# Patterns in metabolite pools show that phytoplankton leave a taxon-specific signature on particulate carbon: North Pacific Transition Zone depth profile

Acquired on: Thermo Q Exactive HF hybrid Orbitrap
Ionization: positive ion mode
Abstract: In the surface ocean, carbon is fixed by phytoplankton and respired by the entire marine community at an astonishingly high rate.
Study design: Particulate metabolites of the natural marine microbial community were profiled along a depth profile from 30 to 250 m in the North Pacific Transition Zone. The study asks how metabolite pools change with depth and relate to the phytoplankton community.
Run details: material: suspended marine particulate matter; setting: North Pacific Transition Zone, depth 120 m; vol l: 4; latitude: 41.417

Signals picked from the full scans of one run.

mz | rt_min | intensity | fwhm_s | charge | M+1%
150.051 | 16.09 | 3.3e4 | 11 | - | -
166.086 | 16.09 | 3.0e4 | 5 | - | -
111.056 | 16.12 | 2.1e5 | 9 | - | -
157.097 | 16.12 | 3.1e4 | 45 | - | -
167.123 | 16.13 | 4.7e4 | 16 | - | -
101.108 | 16.13 | 3.7e4 | 135 | - | -
139.028 | 16.13 | 3.3e4 | 12 | - | -
138.103 | 16.13 | 3.1e4 | 18 | - | -
72.045 | 16.13 | 3.0e4 | 23 | - | -
183.160 | 16.15 | 3.1e4 | 17 | - | -
120.102 | 16.16 | 3.4e4 | 12 | - | -
195.088 | 16.18 | 3.0e4 | 18 | - | -
115.060 | 16.19 | 3.9e4 | 7 | - | -
188.128 | 16.19 | 3.0e4 | 6 | - | -
115.059 | 16.22 | 6.8e4 | 20 | - | -
181.048 | 16.22 | 4.6e4 | 31 | - | -
353.207 | 16.24 | 3.7e4 | 32 | - | -
111.056 | 16.25 | 2.1e5 | 5 | - | -
73.077 | 16.25 | 3.6e4 | 83 | - | -
185.034 | 16.27 | 3.9e4 | 7 | - | -
184.037 | 16.27 | 3.1e4 | 42 | - | -
211.097 | 16.28 | 3.4e4 | 23 | - | -
142.098 | 16.28 | 3.0e4 | 35 | - | -
164.611 | 16.30 | 4.4e4 | 74 | - | -
140.015 | 16.30 | 3.9e4 | 15 | - | -
156.138 | 16.31 | 3.0e4 | 28 | - | -
167.050 | 16.36 | 4.4e4 | 25 | - | -
282.970 | 16.37 | 6.3e4 | 63 | - | -
342.995 | 16.37 | 4.1e4 | 18 | - | -
74.531 | 16.37 | 3.5e4 | 16 | - | -
432.937 | 16.39 | 3.1e4 | 15 | - | -
91.095 | 16.39 | 3.0e4 | 30 | - | -
125.082 | 16.40 | 1.7e5 | 242 | - | -
104.107 | 16.40 | 3.6e4 | 55 | - | -
86.097 | 16.42 | 3.5e4 | 77 | - | -
274.274 | 16.42 | 3.4e4 | 19 | - | -
114.055 | 16.42 | 3.2e4 | 36 | - | -
96.056 | 16.44 | 4.1e4 | 59 | - | -
341.994 | 16.45 | 6.9e4 | 100 | - | -
126.077 | 16.45 | 3.8e4 | 73 | - | -
429.974 | 16.51 | 3.0e4 | 45 | - | -
167.107 | 16.53 | 3.4e4 | 54 | - | -
181.051 | 16.54 | 6.3e4 | 181 | - | -
343.991 | 16.54 | 3.2e4 | 132 | - | -
134.118 | 16.57 | 3.1e4 | 18 | - | -
74.531 | 16.59 | 3.3e4 | 18 | - | -
277.199 | 16.59 | 3.2e4 | 86 | - | -
72.045 | 16.59 | 3.0e4 | 44 | - | -
115.059 | 16.60 | 6.2e4 | 14 | - | -
88.051 | 16.62 | 3.1e4 | 15 | - | -
123.112 | 16.66 | 3.6e4 | 12 | - | -
153.091 | 16.66 | 3.1e4 | 78 | - | -
475.962 | 16.68 | 6.4e4 | 53 | - | -
185.034 | 16.68 | 4.6e4 | 11 | - | -
169.097 | 16.68 | 3.7e4 | 52 | - | -
208.074 | 16.68 | 3.6e4 | 13 | - | -
95.049 | 16.71 | 3.9e4 | 27 | - | -
168.595 | 16.72 | 6.7e4 | 17 | - | -
578.907 | 16.72 | 4.2e4 | 23 | 1 | 57
123.007 | 16.72 | 3.8e4 | 25 | - | -
115.059 | 16.75 | 6.1e4 | 25 | - | -
227.513 | 16.75 | 3.4e4 | 45 | - | -
130.098 | 16.77 | 4.0e4 | 68 | - | -
82.053 | 16.77 | 3.8e4 | 21 | - | -
143.030 | 16.77 | 3.3e4 | 21 | - | -
183.036 | 16.81 | 7.4e4 | 7 | - | -
142.048 | 16.81 | 4.3e4 | 56 | - | -
168.113 | 16.81 | 3.4e4 | 70 | - | -
130.123 | 16.81 | 3.2e4 | 51 | - | -
353.207 | 16.81 | 3.0e4 | 12 | - | -
98.060 | 16.83 | 3.4e4 | 23 | - | -
144.102 | 16.83 | 3.0e4 | 20 | - | -
142.071 | 16.84 | 3.4e4 | 106 | - | -
664.875 | 16.84 | 3.0e4 | 14 | - | -
181.048 | 16.90 | 5.2e4 | 11 | - | -
108.081 | 16.90 | 3.3e4 | 142 | - | -
440.996 | 16.90 | 3.3e4 | 25 | - | -
429.974 | 16.90 | 3.2e4 | 41 | - | -
63.058 | 16.90 | 3.1e4 | 76 | - | -
228.019 | 16.90 | 3.0e4 | 49 | - | -
170.118 | 16.92 | 3.6e4 | 37 | - | -
227.512 | 16.96 | 3.8e4 | 22 | - | -
213.094 | 16.96 | 3.8e4 | 11 | - | -
122.689 | 16.96 | 3.5e4 | 108 | - | -
167.050 | 16.99 | 3.9e4 | 18 | - | -
115.059 | 17.03 | 7.2e4 | 39 | - | -
115.060 | 17.07 | 7.4e4 | 14 | - | -
134.071 | 17.07 | 3.0e4 | 18 | - | -
209.070 | 17.10 | 5.5e4 | 10 | - | -
189.062 | 17.10 | 3.6e4 | 44 | - | -
308.990 | 17.10 | 3.4e4 | 46 | - | -
154.098 | 17.12 | 3.8e4 | 255 | - | -
223.987 | 17.12 | 3.6e4 | 9 | - | -
356.938 | 17.12 | 3.2e4 | 54 | - | -
128.118 | 17.13 | 3.2e4 | 39 | - | -
458.882 | 17.13 | 3.1e4 | 12 | - | -
267.976 | 17.15 | 3.0e4 | 70 | - | -
138.091 | 17.15 | 3.0e4 | 53 | - | -
232.119 | 17.16 | 3.7e4 | 44 | - | -
528.353 | 17.16 | 3.6e4 | 5 | - | -
150.051 | 17.16 | 3.6e4 | 104 | - | -
395.008 | 17.16 | 3.3e4 | 13 | - | -
138.103 | 17.16 | 3.2e4 | 98 | - | -
142.098 | 17.19 | 3.0e4 | 15 | - | -
143.030 | 17.22 | 3.2e4 | 34 | - | -
147.113 | 17.25 | 8.2e4 | 21 | - | -
157.097 | 17.25 | 3.2e4 | 24 | - | -
211.096 | 17.27 | 3.2e4 | 34 | - | -
167.154 | 17.28 | 3.4e4 | 143 | - | -
126.076 | 17.28 | 3.1e4 | 14 | - | -
316.995 | 17.28 | 3.0e4 | 44 | - | -
193.002 | 17.28 | 3.0e4 | 41 | - | -
350.017 | 17.31 | 4.3e4 | 77 | - | -
187.127 | 17.31 | 3.1e4 | 6 | - | -
170.068 | 17.33 | 1.3e5 | 16 | - | -
178.986 | 17.33 | 4.1e4 | 23 | - | -
234.918 | 17.36 | 8.4e4 | 201 | - | -
280.999 | 17.36 | 3.4e4 | 22 | - | -
201.044 | 17.36 | 3.1e4 | 67 | - | -
324.846 | 17.37 | 5.3e4 | 36 | - | -
325.030 | 17.37 | 3.8e4 | 24 | - | -
99.041 | 17.37 | 3.4e4 | 19 | - | -
99.092 | 17.37 | 3.4e4 | 192 | - | -
126.077 | 17.37 | 3.2e4 | 16 | - | -
227.515 | 17.39 | 3.6e4 | 5 | - | -
322.847 | 17.39 | 3.5e4 | 54 | - | -
115.060 | 17.40 | 7.3e4 | 15 | - | -
117.102 | 17.40 | 3.1e4 | 40 | - | -
193.066 | 17.43 | 3.5e4 | 12 | - | -
213.094 | 17.43 | 3.3e4 | 15 | - | -
210.087 | 17.45 | 3.4e4 | 47 | - | -
236.916 | 17.49 | 7.8e4 | 71 | - | -
442.869 | 17.49 | 6.9e4 | 36 | - | -
444.867 | 17.49 | 6.4e4 | 39 | - | -
167.107 | 17.49 | 3.4e4 | 27 | - | -
134.071 | 17.51 | 3.2e4 | 12 | - | -
238.988 | 17.51 | 3.2e4 | 25 | - | -
329.964 | 17.52 | 3.2e4 | 40 | - | -
164.611 | 17.54 | 4.1e4 | 30 | - | -
122.689 | 17.54 | 3.6e4 | 64 | - | -
456.884 | 17.54 | 3.5e4 | 31 | - | -
223.987 | 17.54 | 3.4e4 | 68 | - | -
98.060 | 17.54 | 3.3e4 | 58 | - | -
123.112 | 17.54 | 3.2e4 | 15 | - | -
163.526 | 17.55 | 4.3e4 | 101 | - | -
123.393 | 17.55 | 3.6e4 | 42 | - | -
140.056 | 17.57 | 3.0e4 | 46 | - | -
170.118 | 17.58 | 3.9e4 | 136 | - | -
227.512 | 17.58 | 3.8e4 | 43 | - | -
142.007 | 17.58 | 3.5e4 | 10 | - | -
185.033 | 17.58 | 3.2e4 | 7 | - | -
153.091 | 17.58 | 3.0e4 | 49 | - | -
96.056 | 17.62 | 3.1e4 | 55 | - | -
502.915 | 17.63 | 3.8e4 | 65 | - | -
181.048 | 17.65 | 6.3e4 | 12 | - | -
228.019 | 17.68 | 3.1e4 | 18 | - | -
115.059 | 17.69 | 6.3e4 | 21 | - | -
137.056 | 17.69 | 3.0e4 | 59 | - | -
274.274 | 17.69 | 3.0e4 | 10 | - | -
167.050 | 17.71 | 3.7e4 | 14 | - | -
190.108 | 17.71 | 3.0e4 | 10 | - | -
139.028 | 17.72 | 4.6e4 | 72 | - | -
126.077 | 17.72 | 3.9e4 | 85 | - | -
185.031 | 17.72 | 3.1e4 | 26 | - | -
101.108 | 17.74 | 3.1e4 | 35 | - | -
187.127 | 17.75 | 3.1e4 | 5 | - | -
123.007 | 17.78 | 3.5e4 | 40 | - | -
153.102 | 17.80 | 3.7e4 | 100 | - | -
115.095 | 17.81 | 4.3e4 | 49 | - | -
181.082 | 17.84 | 6.4e4 | 36 | - | -
648.885 | 17.84 | 3.3e4 | 39 | - | -
226.034 | 17.84 | 3.0e4 | 17 | - | -
176.025 | 17.87 | 3.4e4 | 53 | - | -
97.065 | 17.89 | 3.1e4 | 53 | - | -
115.060 | 17.95 | 6.4e4 | 4 | - | -
353.981 | 17.99 | 3.1e4 | 19 | - | -
468.904 | 18.01 | 3.5e4 | 45 | - | -
218.975 | 18.01 | 3.4e4 | 20 | - | -
105.034 | 18.01 | 3.4e4 | 60 | - | -
276.965 | 18.02 | 7.0e4 | 5 | - | -
325.030 | 18.02 | 3.3e4 | 19 | - | -
279.159 | 18.05 | 4.9e4 | 12 | - | -
270.279 | 18.05 | 4.2e4 | 201 | - | -
168.113 | 18.05 | 3.5e4 | 90 | - | -
153.091 | 18.05 | 3.4e4 | 19 | - | -
165.064 | 18.07 | 2.0e5 | 13 | - | -
152.047 | 18.07 | 7.4e4 | 264 | - | -
167.061 | 18.07 | 6.8e4 | 113 | - | -
115.060 | 18.07 | 4.8e4 | 34 | - | -
139.028 | 18.07 | 4.7e4 | 6 | - | -
313.176 | 18.07 | 3.4e4 | 176 | - | -
370.991 | 18.11 | 3.6e4 | 86 | - | -
289.984 | 18.16 | 3.1e4 | 15 | - | -
138.091 | 18.18 | 3.0e4 | 65 | - | -
272.010 | 18.19 | 3.1e4 | 10 | - | -
528.353 | 18.22 | 3.3e4 | 16 | - | -
130.123 | 18.24 | 3.4e4 | 27 | - | -
115.059 | 18.25 | 8.1e4 | 16 | - | -
395.008 | 18.27 | 3.0e4 | 6 | - | -
124.076 | 18.28 | 3.5e4 | 21 | - | -
354.939 | 18.30 | 6.1e4 | 82 | - | -
142.048 | 18.30 | 4.9e4 | 21 | - | -
227.515 | 18.30 | 4.2e4 | 27 | - | -
183.036 | 18.31 | 6.4e4 | 59 | - | -
277.199 | 18.31 | 3.9e4 | 62 | - | -
167.107 | 18.34 | 3.7e4 | 91 | - | -
137.071 | 18.37 | 3.6e4 | 182 | - | -
450.948 | 18.37 | 3.0e4 | 24 | - | -
153.091 | 18.39 | 3.3e4 | 44 | - | -
189.062 | 18.40 | 3.5e4 | 35 | - | -
356.938 | 18.40 | 3.5e4 | 42 | - | -
126.035 | 18.42 | 4.5e4 | 234 | - | -
316.995 | 18.42 | 3.4e4 | 102 | - | -
211.097 | 18.42 | 3.1e4 | 40 | - | -
84.045 | 18.43 | 3.3e4 | 64 | - | -
123.112 | 18.43 | 3.0e4 | 9 | - | -
164.178 | 18.45 | 3.4e4 | 11 | - | -
278.211 | 18.48 | 4.8e4 | 241 | - | -
396.005 | 18.49 | 3.3e4 | 6 | - | -
213.094 | 18.52 | 3.9e4 | 6 | - | -
128.019 | 18.52 | 3.6e4 | 54 | - | -
187.127 | 18.52 | 3.4e4 | 45 | - | -
232.119 | 18.52 | 3.1e4 | 50 | - | -
165.102 | 18.55 | 3.2e4 | 16 | - | -
98.995 | 18.55 | 3.2e4 | 144 | - | -
142.048 | 18.57 | 4.6e4 | 15 | - | -
201.044 | 18.57 | 3.1e4 | 37 | - | -
190.050 | 18.58 | 4.0e4 | 147 | - | -
227.510 | 18.60 | 4.0e4 | 49 | - | -
120.102 | 18.60 | 3.3e4 | 37 | - | -
271.974 | 18.60 | 3.1e4 | 141 | - | -
168.077 | 18.60 | 3.1e4 | 24 | - | -
117.102 | 18.60 | 3.0e4 | 21 | - | -
198.124 | 18.63 | 3.2e4 | 32 | - | -
123.394 | 18.66 | 3.9e4 | 37 | - | -
98.060 | 18.66 | 3.5e4 | 110 | - | -
456.884 | 18.66 | 3.5e4 | 24 | - | -
134.118 | 18.67 | 3.9e4 | 118 | - | -
172.152 | 18.67 | 3.1e4 | 37 | - | -
256.263 | 18.67 | 3.1e4 | 39 | - | -
95.049 | 18.69 | 4.4e4 | 57 | - | -
142.098 | 18.69 | 3.9e4 | 30 | - | -
156.138 | 18.69 | 3.7e4 | 53 | - | -
274.274 | 18.69 | 3.2e4 | 62 | - | -
140.056 | 18.70 | 3.4e4 | 25 | - | -
128.071 | 18.70 | 3.3e4 | 267 | - | -
161.096 | 18.70 | 3.0e4 | 25 | - | -
115.060 | 18.72 | 5.1e4 | 25 | - | -
181.048 | 18.73 | 4.4e4 | 14 | - | -
111.039 | 18.75 | 3.1e4 | 49 | - | -
442.869 | 18.80 | 6.7e4 | 177 | - | -
183.035 | 18.83 | 7.0e4 | 54 | - | -
139.028 | 18.83 | 4.3e4 | 9 | - | -
266.223 | 18.86 | 4.2e4 | 54 | - | -
312.016 | 18.90 | 4.0e4 | 123 | - | -
187.999 | 18.90 | 3.4e4 | 75 | - | -
628.908 | 18.90 | 3.4e4 | 31 | - | -
115.059 | 18.92 | 6.9e4 | 11 | - | -
119.069 | 18.92 | 3.5e4 | 81 | - | -
603.893 | 18.93 | 3.1e4 | 6 | - | -
370.991 | 18.95 | 3.2e4 | 10 | - | -
168.077 | 18.95 | 3.0e4 | 123 | - | -
203.036 | 18.96 | 4.1e4 | 195 | - | -
208.074 | 18.96 | 3.5e4 | 27 | - | -
456.959 | 18.96 | 3.3e4 | 9 | - | -
225.207 | 18.98 | 7.1e4 | 301 | - | -
210.087 | 18.98 | 3.4e4 | 54 | - | -
137.056 | 18.98 | 3.3e4 | 43 | - | -
123.964 | 19.02 | 4.0e4 | 13 | - | -
119.083 | 19.02 | 3.1e4 | 20 | - | -
456.884 | 19.02 | 3.0e4 | 93 | - | -
181.048 | 19.07 | 4.3e4 | 11 | - | -
150.102 | 19.13 | 3.6e4 | 39 | - | -
211.097 | 19.17 | 3.6e4 | 44 | - | -
395.008 | 19.17 | 3.2e4 | 17 | - | -
627.911 | 19.17 | 3.1e4 | 22 | - | -
312.910 | 19.20 | 3.8e4 | 44 | - | -
113.060 | 19.20 | 3.2e4 | 197 | - | -
123.112 | 19.23 | 3.2e4 | 10 | - | -
111.039 | 19.25 | 4.6e4 | 35 | - | -
353.207 | 19.25 | 3.2e4 | 46 | - | -
164.178 | 19.25 | 3.2e4 | 10 | - | -
65.012 | 19.26 | 3.1e4 | 65 | - | -
480.940 | 19.28 | 3.0e4 | 10 | - | -
115.060 | 19.34 | 4.8e4 | 5 | - | -
209.070 | 19.34 | 3.9e4 | 57 | - | -
208.074 | 19.34 | 3.8e4 | 42 | - | -
247.167 | 19.34 | 3.3e4 | 84 | - | -
193.063 | 19.37 | 6.8e4 | 41 | - | -
115.059 | 19.37 | 6.7e4 | 17 | - | -
444.867 | 19.39 | 6.7e4 | 168 | - | -
141.091 | 19.39 | 3.3e4 | 13 | - | -
344.929 | 19.40 | 4.6e4 | 11 | - | -
227.513 | 19.40 | 3.7e4 | 34 | - | -
140.056 | 19.40 | 3.2e4 | 45 | - | -
154.098 | 19.42 | 3.5e4 | 25 | - | -
257.933 | 19.43 | 1.8e5 | 14 | - | -
274.959 | 19.43 | 3.2e4 | 11 | - | -
365.207 | 19.45 | 3.9e4 | 74 | - | -
157.979 | 19.49 | 3.4e4 | 38 | - | -
156.038 | 19.49 | 3.2e4 | 34 | - | -
198.124 | 19.51 | 3.1e4 | 35 | - | -
97.065 | 19.51 | 3.0e4 | 124 | - | -
181.048 | 19.52 | 5.7e4 | 18 | - | -
440.996 | 19.52 | 3.6e4 | 91 | - | -
186.028 | 19.52 | 3.2e4 | 49 | - | -
108.081 | 19.54 | 3.4e4 | 30 | - | -
142.048 | 19.58 | 4.5e4 | 58 | - | -
164.178 | 19.58 | 3.5e4 | 11 | - | -
104.107 | 19.58 | 3.4e4 | 92 | - | -
187.999 | 19.58 | 3.1e4 | 47 | - | -
370.991 | 19.58 | 3.0e4 | 33 | - | -
139.028 | 19.64 | 5.0e4 | 8 | - | -
732.854 | 19.64 | 3.4e4 | 12 | - | -
74.531 | 19.64 | 3.1e4 | 8 | - | -
105.043 | 19.67 | 7.9e4 | 316 | - | -
401.247 | 19.67 | 3.2e4 | 31 | - | -
545.939 | 19.69 | 4.0e4 | 58 | - | -
227.510 | 19.69 | 3.8e4 | 19 | - | -
710.880 | 19.69 | 3.0e4 | 28 | - | -
137.056 | 19.69 | 3.0e4 | 37 | - | -
115.060 | 19.72 | 6.0e4 | 15 | - | -
119.069 | 19.73 | 3.0e4 | 17 | - | -
95.049 | 19.75 | 4.8e4 | 70 | - | -
126.077 | 19.75 | 3.6e4 | 38 | - | -
458.882 | 19.75 | 3.1e4 | 10 | - | -
284.003 | 19.76 | 3.6e4 | 12 | - | -
164.178 | 19.76 | 3.3e4 | 20 | - | -
134.071 | 19.76 | 3.2e4 | 11 | - | -
73.077 | 19.78 | 3.4e4 | 40 | - | -
155.107 | 19.78 | 3.4e4 | 211 | - | -
99.092 | 19.78 | 3.4e4 | 62 | - | -
228.123 | 19.82 | 3.2e4 | 7 | - | -
129.077 | 19.84 | 3.2e4 | 25 | - | -
501.949 | 19.85 | 3.5e4 | 9 | - | -
280.999 | 19.87 | 3.5e4 | 15 | - | -
115.059 | 19.90 | 6.5e4 | 21 | - | -
139.028 | 19.90 | 3.6e4 | 6 | - | -
627.911 | 19.90 | 3.3e4 | 33 | - | -
165.008 | 19.91 | 3.1e4 | 30 | - | -
395.008 | 19.94 | 3.5e4 | 32 | - | -
123.393 | 19.96 | 3.6e4 | 52 | - | -
209.026 | 19.96 | 3.1e4 | 49 | - | -
76.076 | 20.01 | 3.1e4 | 11 | - | -
116.118 | 20.01 | 3.0e4 | 31 | - | -
480.940 | 20.04 | 4.8e4 | 17 | - | -
733.852 | 20.04 | 3.3e4 | 55 | 1 | 60
95.086 | 20.05 | 3.8e4 | 54 | - | -
139.075 | 20.05 | 3.2e4 | 16 | - | -
65.012 | 20.05 | 3.0e4 | 54 | - | -
817.822 | 20.07 | 3.5e4 | 57 | - | -
160.097 | 20.08 | 4.0e4 | 26 | - | -
72.045 | 20.08 | 3.0e4 | 37 | - | -
153.102 | 20.10 | 3.2e4 | 24 | - | -
142.098 | 20.11 | 3.3e4 | 91 | - | -
185.032 | 20.11 | 3.0e4 | 13 | - | -
188.128 | 20.11 | 3.0e4 | 60 | - | -
313.176 | 20.16 | 3.1e4 | 19 | - | -
120.091 | 20.17 | 3.9e4 | 59 | - | -
115.060 | 20.19 | 6.1e4 | 7 | - | -
395.008 | 20.19 | 3.4e4 | 44 | - | -
168.050 | 20.20 | 3.8e4 | 90 | - | -
74.531 | 20.20 | 3.0e4 | 8 | - | -
142.071 | 20.22 | 3.9e4 | 170 | - | -
213.094 | 20.23 | 3.7e4 | 7 | - | -
731.853 | 20.25 | 3.2e4 | 42 | - | -
142.048 | 20.28 | 5.0e4 | 43 | - | -
165.064 | 20.29 | 2.1e5 | 12 | - | -
187.999 | 20.29 | 3.4e4 | 35 | - | -
232.119 | 20.29 | 3.0e4 | 104 | - | -
171.102 | 20.31 | 3.6e4 | 5 | - | -
104.107 | 20.32 | 3.4e4 | 32 | - | -
208.074 | 20.34 | 3.4e4 | 6 | - | -
91.095 | 20.34 | 3.2e4 | 61 | - | -
227.511 | 20.35 | 3.9e4 | 15 | - | -
126.077 | 20.35 | 3.0e4 | 14 | - | -
219.899 | 20.41 | 8.0e4 | 241 | - | -
195.121 | 20.41 | 3.8e4 | 7 | - | -
458.882 | 20.41 | 3.5e4 | 7 | - | -
115.123 | 20.50 | 3.4e4 | 49 | - | -
71.061 | 20.50 | 3.0e4 | 26 | - | -
733.852 | 20.52 | 3.5e4 | 84 | - | -
322.847 | 20.54 | 4.6e4 | 84 | - | -
139.028 | 20.54 | 4.6e4 | 12 | - | -
201.044 | 20.55 | 3.8e4 | 65 | - | -
239.128 | 20.55 | 3.8e4 | 13 | - | -
227.509 | 20.55 | 3.3e4 | 13 | - | -
126.077 | 20.55 | 3.1e4 | 10 | - | -
123.112 | 20.57 | 4.2e4 | 15 | - | -
627.911 | 20.57 | 4.1e4 | 63 | - | -
164.178 | 20.57 | 3.3e4 | 27 | - | -
604.895 | 20.57 | 3.3e4 | 33 | - | -
156.138 | 20.57 | 3.2e4 | 133 | - | -
365.207 | 20.58 | 3.6e4 | 71 | - | -
181.048 | 20.60 | 5.5e4 | 15 | - | -
126.077 | 20.60 | 3.3e4 | 21 | - | -
197.995 | 20.60 | 3.1e4 | 81 | - | -
140.015 | 20.60 | 3.0e4 | 7 | - | -
282.973 | 20.61 | 3.3e4 | 90 | - | -
339.921 | 20.63 | 3.5e4 | 23 | - | -
